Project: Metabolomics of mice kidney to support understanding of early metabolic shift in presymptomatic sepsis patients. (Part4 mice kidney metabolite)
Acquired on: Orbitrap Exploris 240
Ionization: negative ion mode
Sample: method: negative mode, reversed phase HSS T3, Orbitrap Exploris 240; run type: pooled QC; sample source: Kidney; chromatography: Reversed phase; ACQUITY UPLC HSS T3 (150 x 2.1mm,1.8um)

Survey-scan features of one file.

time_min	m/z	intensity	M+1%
7.53	271.155	2.1e5	-
7.54	518.179	1.6e5	-
7.54	185.118	8.8e4	-
7.54	440.163	7.7e4	-
7.54	467.182	6.7e4	-
7.54	294.065	6.6e4	-
7.55	228.160	3.4e5	-
7.55	188.951	9.9e4	-
7.55	870.513	7.5e4	-
7.55	144.962	7.3e4	-
7.55	190.949	7.0e4	-
7.56	916.519	7.1e4	-
7.56	269.045	6.7e4	-
7.57	417.213	9.2e4	26
7.57	257.176	7.1e4	-
7.58	250.976	2.2e5	-
7.58	134.987	1.3e5	-
7.58	287.150	8.2e4	-
7.58	152.035	6.4e4	-
7.60	345.156	1.4e5	-
7.61	200.129	5.2e4	-
7.62	251.096	5.6e4	-
7.64	221.082	7.8e4	-
7.64	399.977	5.3e4	-
7.65	631.404	3.8e5	32
7.65	604.385	3.7e5	40
7.65	627.391	2.5e5	31
7.66	227.129	6.9e4	-
7.67	431.229	2.5e5	24
7.67	101.934	2.3e5	-
7.67	413.192	7.6e4	-
7.70	329.085	1.2e5	-
7.71	283.101	7.5e4	-
7.72	199.134	2.0e5	-
7.72	387.099	1.8e5	-
7.72	371.104	9.8e4	-
7.72	173.118	9.6e4	-
7.72	133.907	6.2e4	-
7.73	125.873	3.9e5	-
7.73	298.047	3.5e5	-
7.73	403.945	3.3e5	29
7.73	299.044	2.5e5	-
7.73	315.058	2.2e5	-
7.73	223.028	2.0e5	-
7.73	281.027	1.6e5	-
7.73	429.051	1.0e5	-
7.73	426.952	9.2e4	-
7.73	411.980	7.5e4	-
7.74	421.227	9.5e4	22
7.75	211.134	5.5e4	-
7.76	416.207	6.7e4	-
7.76	348.220	6.4e4	-
7.76	327.164	5.4e4	-
7.78	459.980	2.9e5	-
7.78	253.144	1.4e5	-
7.78	449.951	1.2e5	-
7.81	384.861	7.7e4	-
7.82	316.875	7.8e4	-
7.82	411.881	6.6e4	-
7.83	451.970	3.8e5	28
7.83	363.924	3.5e5	19
7.83	321.982	3.2e5	25
7.83	371.958	2.7e5	-
7.83	355.029	2.4e5	-
7.83	370.003	2.2e5	-
7.83	427.989	1.9e5	-
7.83	484.915	1.6e5	-
7.83	239.060	1.6e5	-
7.83	400.972	1.6e5	-
7.83	447.980	1.6e5	-
7.83	386.931	1.5e5	-
7.83	377.946	1.5e5	-
7.83	338.984	1.2e5	-
7.83	223.028	1.2e5	-
7.83	462.877	1.2e5	-
7.83	620.763	1.1e5	-
7.83	328.955	1.0e5	-
7.83	608.809	9.1e4	-
7.83	433.965	8.0e4	-
7.83	594.217	7.9e4	-
7.83	417.960	7.6e4	-
7.83	598.853	6.1e4	-
7.83	469.928	5.6e4	-
7.84	540.821	1.7e5	22
7.84	384.935	7.6e4	-
7.84	294.954	5.5e4	-
7.84	101.981	5.4e4	-
7.85	229.145	1.1e5	-
7.85	452.923	5.9e4	-
7.85	447.134	5.8e4	-
7.86	101.941	2.8e5	9
7.86	115.921	2.5e5	-
7.86	315.229	6.4e4	-
7.88	219.951	7.5e4	-
7.89	192.929	1.4e5	-
7.89	315.181	1.2e5	-
7.89	197.963	1.1e5	-
7.89	223.901	7.4e4	-
7.89	198.932	5.7e4	-
7.89	610.809	5.5e4	-
7.91	459.980	1.1e5	-
7.91	437.240	8.1e4	-
7.92	462.805	6.4e4	-
7.96	239.067	1.0e5	-
7.96	407.169	9.6e4	-
7.96	223.134	8.0e4	-
7.97	428.069	2.2e5	-
7.97	438.098	1.9e5	-
7.97	418.041	1.1e5	-
7.97	180.067	7.7e4	-
7.97	430.066	7.1e4	-
7.98	472.834	3.5e5	-
7.98	207.919	1.2e5	-
7.98	396.891	1.1e5	-
7.98	435.206	9.5e4	-
8.00	133.907	1.0e5	-
8.02	239.129	3.2e5	-
8.02	195.139	9.7e4	-
8.03	331.249	2.3e5	-
8.03	463.967	9.8e4	28
8.03	194.924	6.1e4	-
8.04	473.996	2.2e5	27
8.04	129.976	1.0e5	-
8.05	429.988	3.2e5	-
8.05	419.959	3.0e5	22
8.05	243.160	1.6e5	-
8.05	401.992	1.2e5	-
8.05	194.082	1.0e5	-
8.05	159.916	9.1e4	-
8.05	409.930	8.4e4	-
8.05	188.933	8.3e4	-
8.05	416.008	7.6e4	-
8.06	223.901	9.4e4	-
8.07	112.988	5.7e4	-
8.08	660.169	1.0e5	-
8.08	435.206	6.0e4	-
8.09	601.323	1.2e5	-
8.09	487.994	6.6e4	-
8.09	440.887	6.5e4	-
8.10	390.044	2.6e5	-
8.10	380.015	2.4e5	-
8.10	334.010	1.3e5	-
8.10	344.038	1.2e5	-
8.11	346.054	1.4e5	-
8.11	227.165	1.2e5	-
8.11	474.834	1.2e5	-
8.11	394.085	7.7e4	-
8.11	382.011	7.6e4	-
8.12	326.903	3.7e5	-
8.12	336.026	1.2e5	-
8.12	457.311	1.2e5	-
8.12	530.866	6.1e4	-
8.14	411.305	2.0e5	33
8.14	542.822	7.7e4	-
8.14	556.228	5.6e4	-
8.15	258.916	3.3e5	-
8.15	189.932	8.1e4	-
8.15	462.888	5.8e4	-
8.17	337.861	6.8e4	-
8.19	183.856	1.7e5	-
8.19	83.931	1.1e5	-
8.19	136.892	7.2e4	-
8.20	219.951	9.4e4	-
8.20	534.781	5.8e4	-
8.21	482.790	7.6e4	-
8.22	180.900	3.3e5	-
8.22	378.918	1.3e5	-
8.22	618.763	1.1e5	-
8.22	226.966	8.7e4	-
8.22	207.967	6.1e4	-
8.23	194.082	3.1e5	-
8.23	406.846	5.3e4	-
8.26	304.908	8.3e4	-
8.26	484.789	6.2e4	-
8.26	523.774	5.4e4	-
8.27	338.859	2.3e5	-
8.27	534.804	1.1e5	-
8.27	239.903	7.1e4	-
8.27	502.008	5.8e4	-
8.28	470.979	3.0e5	32
8.28	525.988	1.8e5	-
8.28	456.005	1.7e5	-
8.28	445.977	8.8e4	-
8.28	437.944	8.8e4	-
8.28	439.940	8.0e4	-
8.28	153.900	7.7e4	-
8.28	444.022	7.5e4	-
8.28	429.047	7.2e4	-
8.28	451.967	5.9e4	-
8.29	404.846	1.0e5	-
8.29	686.752	6.6e4	-
8.30	324.881	5.2e4	-
8.31	388.874	1.2e5	-
8.31	328.828	6.6e4	-
8.32	316.948	1.3e5	-
8.32	223.901	9.5e4	-
8.35	160.842	1.5e5	-
8.35	248.887	1.1e5	-
8.35	185.845	1.0e5	-
8.37	326.830	1.7e5	-
